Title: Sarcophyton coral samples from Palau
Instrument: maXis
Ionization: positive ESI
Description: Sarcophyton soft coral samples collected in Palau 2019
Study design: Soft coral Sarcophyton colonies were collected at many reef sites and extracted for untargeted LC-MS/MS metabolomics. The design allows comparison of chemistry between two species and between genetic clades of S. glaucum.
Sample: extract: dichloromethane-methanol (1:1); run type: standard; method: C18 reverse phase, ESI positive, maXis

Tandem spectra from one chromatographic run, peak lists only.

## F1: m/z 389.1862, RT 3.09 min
# ++++ [over 50%]
389.188
# +++ [20 to 50%]
387.204 387.174
# ++ [5 to 20%]
373.189 371.173 343.178 329.167 315.149 305.163 301.127 273.131 271.122 243.078 191.089

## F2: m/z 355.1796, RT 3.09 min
# ++++ [over 50%]
355.180
# ++ [5 to 20%]
353.207 353.160 285.158 257.143 195.098 157.078 153.070 145.080 135.097 133.080 128.037 119.061 111.053

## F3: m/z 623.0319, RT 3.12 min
# ++++ [over 50%]
623.032 540.004
# +++ [20 to 50%]
558.016 477.986
# ++ [5 to 20%]
541.007 475.991 457.980 455.983 415.967 413.971 393.966 351.952 331.944
# + [up to 5%]
289.932

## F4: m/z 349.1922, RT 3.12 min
# ++++ [over 50%]
197.116 183.098 171.098 161.076 159.096 157.080 147.059 145.079 143.064 133.078 131.062 119.061 107.059 105.043

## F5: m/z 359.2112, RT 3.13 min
# ++++ [over 50%]
359.212
# +++ [20 to 50%]
357.196
# ++ [5 to 20%]
315.219
# + [up to 5%]
213.113 209.119 177.072 171.062 169.080 157.080 151.055 145.079 131.061 109.076 105.041

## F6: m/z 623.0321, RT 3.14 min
# ++++ [over 50%]
623.032 540.004
# +++ [20 to 50%]
558.015 477.986 393.964
# ++ [5 to 20%]
541.007 475.990 457.980 455.984 415.967 413.971 351.951 331.944 289.933

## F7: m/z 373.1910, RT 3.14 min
# ++++ [over 50%]
373.191
# ++ [5 to 20%]
371.175 355.182
# + [up to 5%]
357.195 356.182 353.163 345.194 343.177 297.984 247.919 243.119 201.074 187.059 157.083

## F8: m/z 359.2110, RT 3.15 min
# ++++ [over 50%]
359.210 357.196
# ++ [5 to 20%]
357.156 339.185 229.063 203.050 175.095 173.078 169.080 157.080 147.060 135.057 133.077 119.062

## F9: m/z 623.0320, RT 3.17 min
# ++++ [over 50%]
623.032 540.004
# +++ [20 to 50%]
558.015 477.986 393.964
# ++ [5 to 20%]
541.007 475.990 457.980 455.984 415.967 413.971 351.953 331.945 289.931

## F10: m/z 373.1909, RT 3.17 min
# ++++ [over 50%]
373.191
# +++ [20 to 50%]
371.175
# ++ [5 to 20%]
356.185 355.178
# + [up to 5%]
357.195 353.165 341.163 301.128 299.150 297.978 297.133 274.106 273.096 233.135

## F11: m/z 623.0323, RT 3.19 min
# ++++ [over 50%]
623.032 540.004
# +++ [20 to 50%]
558.016 477.986
# ++ [5 to 20%]
541.006 475.990 457.980 455.983 415.968 413.972 393.965 351.951 331.944 289.932

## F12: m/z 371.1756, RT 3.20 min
# ++++ [over 50%]
371.175
# ++ [5 to 20%]
369.161 355.181 353.167
# + [up to 5%]
369.199 356.186 345.193 341.159 339.153 313.930 188.027 173.117 159.060 100.946

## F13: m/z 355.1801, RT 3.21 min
# ++++ [over 50%]
355.180
# ++ [5 to 20%]
353.162 339.186 145.078 121.077 119.062
# + [up to 5%]
353.199 226.888 185.116 173.108 163.092 159.097 149.072 109.072

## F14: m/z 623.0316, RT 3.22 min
# ++++ [over 50%]
623.032 540.004
# +++ [20 to 50%]
558.015 477.986
# ++ [5 to 20%]
541.009 475.989 455.983 415.966 413.972 393.964 351.951 331.943 289.931
# + [up to 5%]
457.980

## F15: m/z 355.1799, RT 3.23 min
# ++++ [over 50%]
355.179
# ++ [5 to 20%]
353.170 339.184 171.096 131.063
# + [up to 5%]
337.170 331.208 297.140 157.084 149.077 143.064 123.053 119.062 111.058

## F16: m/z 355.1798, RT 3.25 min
# ++++ [over 50%]
355.180
# ++ [5 to 20%]
353.165 339.191 273.047 199.085 182.083 177.104 158.085 133.077 129.047 109.041 97.040
# + [up to 5%]
95.021 79.024

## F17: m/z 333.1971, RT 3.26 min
# ++++ [over 50%]
161.076 159.096 157.080 149.073 147.096 145.080 135.057 133.078 131.063 121.077 119.062 109.040 107.059 105.044

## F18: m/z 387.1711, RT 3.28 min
# ++++ [over 50%]
387.173 203.052 188.025
# +++ [20 to 50%]
343.178 233.100
# ++ [5 to 20%]
371.174 369.163 359.183 355.146 341.172 259.113 243.088 229.069 217.066

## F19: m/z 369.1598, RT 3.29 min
# ++++ [over 50%]
369.159 188.026
# +++ [20 to 50%]
355.182 353.163 325.132 189.030 135.057
# ++ [5 to 20%]
343.185 339.155 163.055 151.089 147.059 145.077 107.059

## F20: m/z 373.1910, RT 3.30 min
# ++++ [over 50%]
373.191
# ++ [5 to 20%]
371.174 357.197 355.178
# + [up to 5%]
358.197 353.162 315.148 247.923 174.044 173.037 163.058 135.057 119.061 100.944

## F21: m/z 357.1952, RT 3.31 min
# ++++ [over 50%]
357.195
# +++ [20 to 50%]
355.181
# ++ [5 to 20%]
339.185
# + [up to 5%]
340.190 327.184 225.115 185.110 183.101 171.097 163.055 159.096 145.080 107.060 93.043

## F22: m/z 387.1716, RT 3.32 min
# ++++ [over 50%]
387.170 203.052
# +++ [20 to 50%]
385.186 385.153 371.178 357.163 343.177 329.165 259.116 247.156
# ++ [5 to 20%]
341.168 327.148 188.026 175.056

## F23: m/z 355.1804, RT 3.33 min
# ++++ [over 50%]
355.178
# ++ [5 to 20%]
353.164 339.184 119.061
# + [up to 5%]
197.117 177.075 145.076 133.077 131.063 125.072 121.075 105.042 95.061 93.042

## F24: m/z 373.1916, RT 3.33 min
# ++++ [over 50%]
373.190
# ++ [5 to 20%]
371.173 357.194 355.182
# + [up to 5%]
356.183 353.169 343.178 339.145 329.194 313.934 177.072 173.073 157.082 145.076

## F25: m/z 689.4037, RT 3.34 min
# ++++ [over 50%]
357.195
# +++ [20 to 50%]
355.179
# ++ [5 to 20%]
374.197 373.191 371.176 359.211 358.199 356.179 343.181 341.202 339.185
# + [up to 5%]
375.208 372.178 353.158

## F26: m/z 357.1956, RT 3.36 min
# ++++ [over 50%]
357.196
# +++ [20 to 50%]
355.180
# ++ [5 to 20%]
339.186
# + [up to 5%]
341.197 285.134 225.113 214.094 198.940 189.068 176.083 173.077 145.079 119.062 95.025

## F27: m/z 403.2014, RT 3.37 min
# ++++ [over 50%]
403.203
# ++ [5 to 20%]
401.195 373.181 369.166 175.095
# + [up to 5%]
385.186 371.177 343.182 343.138 341.194 341.163 331.141 205.106 147.088

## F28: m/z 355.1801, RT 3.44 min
# ++++ [over 50%]
355.179
# ++ [5 to 20%]
353.165 339.185 137.071
# + [up to 5%]
182.058 173.114 148.099 147.096 135.058 119.059 109.039 105.044 98.959 95.057

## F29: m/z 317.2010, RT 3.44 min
# ++++ [over 50%]
177.072 175.093 173.114 171.097 159.097 157.081 149.073 147.095 145.080 143.063 133.078 131.062 119.061 105.044

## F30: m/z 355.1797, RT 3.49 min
# ++++ [over 50%]
355.179
# + [up to 5%]
339.185 337.168 181.085 177.073 173.077 163.055 145.079 133.078 120.065 119.060

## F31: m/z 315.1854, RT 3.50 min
# ++++ [over 50%]
177.071 163.055
# +++ [20 to 50%]
239.130 211.132 171.097 157.080 145.079 143.065 135.058 133.079 131.062 119.062 107.060 105.044

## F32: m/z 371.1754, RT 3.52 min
# ++++ [over 50%]
371.174
# ++ [5 to 20%]
369.159 357.196 355.178 345.191 343.138 327.186 327.131 297.983 289.125 187.053 175.058 133.077 91.028

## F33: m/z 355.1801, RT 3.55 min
# ++++ [over 50%]
355.180
# ++ [5 to 20%]
353.166 339.185
# + [up to 5%]
340.192 337.182 329.198 254.096 241.068 195.096 157.080 136.061 131.064 119.060 109.040

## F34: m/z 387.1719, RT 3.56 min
# ++++ [over 50%]
387.172
# +++ [20 to 50%]
385.190 355.180 343.180 339.186
# ++ [5 to 20%]
371.173 369.158 357.198 329.158 313.128 257.142 241.060 188.902 161.039

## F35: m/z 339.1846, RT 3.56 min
# ++++ [over 50%]
339.184
# ++ [5 to 20%]
337.184 145.076
# + [up to 5%]
295.141 205.081 165.073 162.980 157.082 151.055 149.075 147.061 133.076 109.040 107.060

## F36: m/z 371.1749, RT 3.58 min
# ++++ [over 50%]
371.174
# ++ [5 to 20%]
369.198 369.156 357.200 355.177 354.167 344.175 339.149 325.167 299.146 227.091 213.024 202.044 174.046

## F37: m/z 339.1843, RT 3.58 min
# ++++ [over 50%]
339.185
# ++ [5 to 20%]
185.112 177.068 173.114 171.099 145.081 137.074 119.061 107.060 95.061 93.040
# + [up to 5%]
169.084 151.094 90.952

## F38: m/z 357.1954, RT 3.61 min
# ++++ [over 50%]
357.196
# +++ [20 to 50%]
355.180
# ++ [5 to 20%]
339.183
# + [up to 5%]
340.187 229.110 183.099 173.115 165.070 145.079 135.061 133.077 107.060 105.044 81.043

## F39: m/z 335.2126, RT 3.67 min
# ++++ [over 50%]
177.073 175.092 173.077 161.075 159.096 157.079 147.095 145.080 135.057 133.078 131.062 119.061 109.040 105.044

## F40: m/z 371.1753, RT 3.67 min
# ++++ [over 50%]
371.175
# +++ [20 to 50%]
369.192 369.159 355.255
# ++ [5 to 20%]
355.179 341.159 327.148 297.978 241.179 187.133 159.099 143.064 121.078 109.038

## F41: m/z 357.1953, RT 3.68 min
# ++++ [over 50%]
357.195
# +++ [20 to 50%]
355.180
# + [up to 5%]
355.256 339.183 211.138 199.130 197.114 171.098 159.099 157.083 145.079 133.077 131.063 107.061

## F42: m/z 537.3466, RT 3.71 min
# ++++ [over 50%]
537.346 528.341 510.329 492.317 156.056
# +++ [20 to 50%]
529.344 519.337 511.334 493.321 110.046
# ++ [5 to 20%]
528.842 519.837 510.832 337.244

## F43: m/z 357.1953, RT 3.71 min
# ++++ [over 50%]
357.195 355.180
# + [up to 5%]
355.253 339.180 227.165 157.080 147.094 145.078 133.078 121.077 119.063 107.060 105.046

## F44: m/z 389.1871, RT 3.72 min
# ++++ [over 50%]
389.187
# +++ [20 to 50%]
387.205 387.174
# ++ [5 to 20%]
371.210 371.174 357.196 357.157 355.181 327.143 203.090
# + [up to 5%]
193.100 145.082 135.056 105.042

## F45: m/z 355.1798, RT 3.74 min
# ++++ [over 50%]
355.180

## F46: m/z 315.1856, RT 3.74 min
# ++++ [over 50%]
163.055
# +++ [20 to 50%]
183.099 177.073 171.097 161.076 157.081 145.079 135.057 133.078 131.063 119.062 107.060 105.044 93.042

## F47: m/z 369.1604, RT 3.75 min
# ++++ [over 50%]
325.131
# +++ [20 to 50%]
339.148
# ++ [5 to 20%]
369.159 326.134 311.151 188.026
# + [up to 5%]
353.162 340.153 313.128 227.091 203.129 185.038 177.070 145.078

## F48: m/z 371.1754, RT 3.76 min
# ++++ [over 50%]
325.131
# +++ [20 to 50%]
339.147
# ++ [5 to 20%]
371.175 326.135 311.152 188.027
# + [up to 5%]
369.158 353.164 340.150 327.140 313.131 255.085 227.089 203.127

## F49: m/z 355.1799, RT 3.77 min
# ++++ [over 50%]
355.179
# + [up to 5%]
353.162 339.183 314.201 213.073 209.117 191.090 171.098 163.054 161.076 145.079 121.077 119.063 105.045

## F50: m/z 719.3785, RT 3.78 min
# ++++ [over 50%]
371.175 325.132
# +++ [20 to 50%]
372.178
# ++ [5 to 20%]
373.190 353.164 339.148 326.135 311.152
# + [up to 5%]
374.193 369.161 355.178 354.169 227.089 188.026

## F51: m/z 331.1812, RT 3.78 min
# ++++ [over 50%]
313.170 255.124 227.128 213.112 209.116 199.094 185.115 185.078 177.072 171.098 161.076 157.081 143.064 133.078

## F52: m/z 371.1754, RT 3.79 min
# ++++ [over 50%]
325.132
# +++ [20 to 50%]
339.147
# ++ [5 to 20%]
371.174 326.135 311.152 188.026
# + [up to 5%]
369.160 353.166 340.152 327.137 313.130 227.089 203.128 177.073

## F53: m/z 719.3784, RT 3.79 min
# ++++ [over 50%]
373.191 371.175
# +++ [20 to 50%]
372.178 355.179 325.131
# ++ [5 to 20%]
387.207 374.196 369.161 357.195 356.185 353.163 339.149 326.134 311.153

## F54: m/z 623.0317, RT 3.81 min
# ++++ [over 50%]
623.031 540.004
# +++ [20 to 50%]
558.015 477.985
# ++ [5 to 20%]
541.007 475.990 457.980 455.983 415.967 413.971 393.964 351.952 331.944
# + [up to 5%]
289.932

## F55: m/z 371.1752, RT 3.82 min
# ++++ [over 50%]
371.174 325.131 188.027
# +++ [20 to 50%]
339.146 337.133
# ++ [5 to 20%]
369.162 353.163 351.149 340.154 326.135 311.151 199.056 189.028 186.047

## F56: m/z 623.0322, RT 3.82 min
# ++++ [over 50%]
623.032 540.004
# +++ [20 to 50%]
558.015 477.986
# ++ [5 to 20%]
541.007 475.990 457.979 455.983 415.967 413.972 393.964 351.953 331.944
# + [up to 5%]
289.933

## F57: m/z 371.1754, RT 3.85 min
# ++++ [over 50%]
325.132
# ++ [5 to 20%]
371.175 353.163 339.148 326.136 311.153 188.027
# + [up to 5%]
340.154 327.139 313.130 255.085 227.090 203.126 189.086

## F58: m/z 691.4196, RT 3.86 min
# ++++ [over 50%]
371.175 325.132
# +++ [20 to 50%]
372.179 353.164 343.216
# ++ [5 to 20%]
354.169 344.220 341.199 339.148 326.135 311.152 188.027
# + [up to 5%]
373.186 355.179

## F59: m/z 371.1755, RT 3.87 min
# ++++ [over 50%]
325.132
# ++ [5 to 20%]
371.175 353.165 339.147 326.136 311.151 188.027
# + [up to 5%]
340.150 327.141 313.131 312.155 255.087 227.089 203.126

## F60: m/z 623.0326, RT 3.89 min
# ++++ [over 50%]
623.032 540.004
# +++ [20 to 50%]
558.016 477.986
# ++ [5 to 20%]
541.006 475.991 455.984 415.967 413.972 393.964 351.952 331.944
# + [up to 5%]
457.980 289.932

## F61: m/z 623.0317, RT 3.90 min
# ++++ [over 50%]
623.032 540.004
# +++ [20 to 50%]
558.015 477.986 393.964
# ++ [5 to 20%]
541.008 475.991 455.983 415.967 413.971 351.952 331.944 289.932
# + [up to 5%]
457.979

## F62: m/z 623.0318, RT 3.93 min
# ++++ [over 50%]
623.032 540.004
# +++ [20 to 50%]
558.015 477.986
# ++ [5 to 20%]
541.007 475.990 455.982 415.967 413.971 393.965 351.951 331.945
# + [up to 5%]
457.977 289.933

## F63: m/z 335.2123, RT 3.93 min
# ++++ [over 50%]
177.073 175.092 173.114 173.077 161.076 159.096 157.080 149.075 147.095 135.057 133.078 119.062 107.060 105.044

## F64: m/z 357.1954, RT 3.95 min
# ++++ [over 50%]
357.196
# +++ [20 to 50%]
355.180 339.184
# + [up to 5%]
341.168 340.187 328.185 327.183 279.084 229.148 199.093 133.076 105.046

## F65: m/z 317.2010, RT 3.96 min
# ++++ [over 50%]
317.201 253.180 189.109 175.092 171.098 161.076 159.097 149.075 147.059 145.079 133.078 119.061 109.039 105.043

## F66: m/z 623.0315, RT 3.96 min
# ++++ [over 50%]
623.032 540.004
# +++ [20 to 50%]
558.015 477.986
# ++ [5 to 20%]
541.008 475.991 455.984 415.967 413.971 393.965 351.952 331.945
# + [up to 5%]
457.979 289.932

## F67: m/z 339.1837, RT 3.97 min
# ++++ [over 50%]
339.183
# ++ [5 to 20%]
337.213 209.034 161.076 159.097 157.082 148.097 147.093 121.077 119.061 113.072 105.043 97.036 93.044

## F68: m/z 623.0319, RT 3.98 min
# ++++ [over 50%]
623.031 540.004
# +++ [20 to 50%]
558.016 477.985
# ++ [5 to 20%]
541.007 475.990 455.982 415.966 413.972 393.964 351.951 331.945 289.933
# + [up to 5%]
457.980

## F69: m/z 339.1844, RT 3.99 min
# ++++ [over 50%]
339.184
# ++ [5 to 20%]
337.181 251.085 175.091 173.111 171.098 159.096 151.052 145.082 135.096 135.056 119.059 107.060 105.040

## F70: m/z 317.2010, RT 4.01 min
# ++++ [over 50%]
183.098 175.093 171.097 169.081 163.057 161.075 147.095 145.079 143.063 133.078 119.061 107.059 105.044 93.043

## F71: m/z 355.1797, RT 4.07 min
# ++++ [over 50%]
355.179
# ++ [5 to 20%]
339.183
# + [up to 5%]
353.163 337.165 327.182 285.135 267.082 211.132 175.135 161.077 157.078 123.057 119.059 107.059

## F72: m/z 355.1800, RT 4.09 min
# ++++ [over 50%]
355.180
# + [up to 5%]
353.161 339.185 163.054 158.083 149.074 121.076 120.065 119.063 109.075 107.060 105.046 95.060 91.027

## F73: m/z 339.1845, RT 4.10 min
# ++++ [over 50%]
339.183
# ++ [5 to 20%]
173.115 151.088 146.081 145.081 135.057 133.078 109.079 105.044 81.040
# + [up to 5%]
215.128 177.073 137.076 91.026

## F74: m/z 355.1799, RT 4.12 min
# ++++ [over 50%]
355.178
# ++ [5 to 20%]
353.163 311.150
# + [up to 5%]
327.183 217.063 202.077 195.099 163.055 143.061 134.011 133.078 131.061 123.057 90.950

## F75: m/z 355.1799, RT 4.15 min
# ++++ [over 50%]
355.180
# + [up to 5%]
353.171 339.177 329.208 327.175 325.167 316.221 191.088 185.114 169.081 163.057 159.098 131.061 119.061

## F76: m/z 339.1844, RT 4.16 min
# ++++ [over 50%]
339.184
# +++ [20 to 50%]
177.072 175.094 161.077 151.055 149.074 145.080 131.063 123.055 109.040 107.059 99.018 95.058 93.043

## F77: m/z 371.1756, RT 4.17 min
# ++++ [over 50%]
371.177 339.147 188.026
# +++ [20 to 50%]
369.157 355.181 311.152
# ++ [5 to 20%]
369.196 340.151 331.182 297.134 247.921 213.072 137.036 135.058

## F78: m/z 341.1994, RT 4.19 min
# ++++ [over 50%]
341.199
# ++ [5 to 20%]
339.188 325.172 189.075 175.095 171.093 159.096 157.080 149.076 148.061 129.045 121.077 105.041
# + [up to 5%]
93.041

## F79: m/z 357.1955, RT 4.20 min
# ++++ [over 50%]
357.195 355.180
# +++ [20 to 50%]
311.152
# ++ [5 to 20%]
325.165 187.093
# + [up to 5%]
312.154 197.114 185.079 161.075 133.080 121.037 105.046 95.058 93.042

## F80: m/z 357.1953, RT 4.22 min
# ++++ [over 50%]
357.195 355.180
# + [up to 5%]
327.181 325.168 311.153 299.187 237.112 213.115 171.097 169.081 133.079 130.978 119.061 81.041

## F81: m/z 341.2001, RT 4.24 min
# ++++ [over 50%]
341.199
# ++ [5 to 20%]
339.185 159.097 136.998 109.040 105.045
# + [up to 5%]
211.134 194.089 158.084 157.079 133.077 131.062 123.057 121.085

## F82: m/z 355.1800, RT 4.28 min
# ++++ [over 50%]
355.179
# ++ [5 to 20%]
353.163
# + [up to 5%]
339.185 299.151 263.064 199.135 187.986 157.081 129.042 121.039 109.040 105.044 91.027 84.931

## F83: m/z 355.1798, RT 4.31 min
# ++++ [over 50%]
355.180
# + [up to 5%]
353.167 339.186 289.127 227.128 199.093 171.099 142.977 131.064 123.051 95.060 93.042

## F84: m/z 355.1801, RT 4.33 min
# ++++ [over 50%]
355.179
# + [up to 5%]
353.165 329.199 313.170 177.071 175.088 173.111 173.077 167.055 163.052 161.075 147.095 146.012 123.057

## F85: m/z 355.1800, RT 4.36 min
# ++++ [over 50%]
355.179
# + [up to 5%]
353.166 339.184 309.171 230.146 202.093 191.126 155.118 147.059 145.080 137.069 133.078 121.077 107.058

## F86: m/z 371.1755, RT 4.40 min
# ++++ [over 50%]
371.176 369.195 343.178 299.154
# +++ [20 to 50%]
355.183
# ++ [5 to 20%]
369.161 356.187 339.185 297.980 283.118 233.139 187.021 163.053 119.061

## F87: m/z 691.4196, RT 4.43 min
# ++++ [over 50%]
357.196 355.180
# +++ [20 to 50%]
373.191 371.176 358.198 356.186 339.185 323.190
# ++ [5 to 20%]
689.398 375.204 374.194 372.178 341.202 340.186

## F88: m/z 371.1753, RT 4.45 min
# ++++ [over 50%]
371.177 313.169 199.054
# +++ [20 to 50%]
369.196 343.178 299.152 283.119 213.073 186.048
# ++ [5 to 20%]
355.184 339.184 314.173 233.136 151.053

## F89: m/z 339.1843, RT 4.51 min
# ++++ [over 50%]
339.183
# + [up to 5%]
329.174 183.098 175.090 173.076 171.098 169.082 147.096 146.082 145.081 135.060 133.081 119.060 105.043

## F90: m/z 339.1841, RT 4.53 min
# ++++ [over 50%]
339.183
# ++ [5 to 20%]
117.045
# + [up to 5%]
291.112 245.062 215.043 192.995 183.094 174.046 173.114 173.078 171.095 161.077 147.096 131.062

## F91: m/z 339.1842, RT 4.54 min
# ++++ [over 50%]
339.185
# ++ [5 to 20%]
157.080 135.099 109.039 107.057
# + [up to 5%]
213.103 199.046 193.078 174.050 171.096 153.072 149.052 137.073 95.059
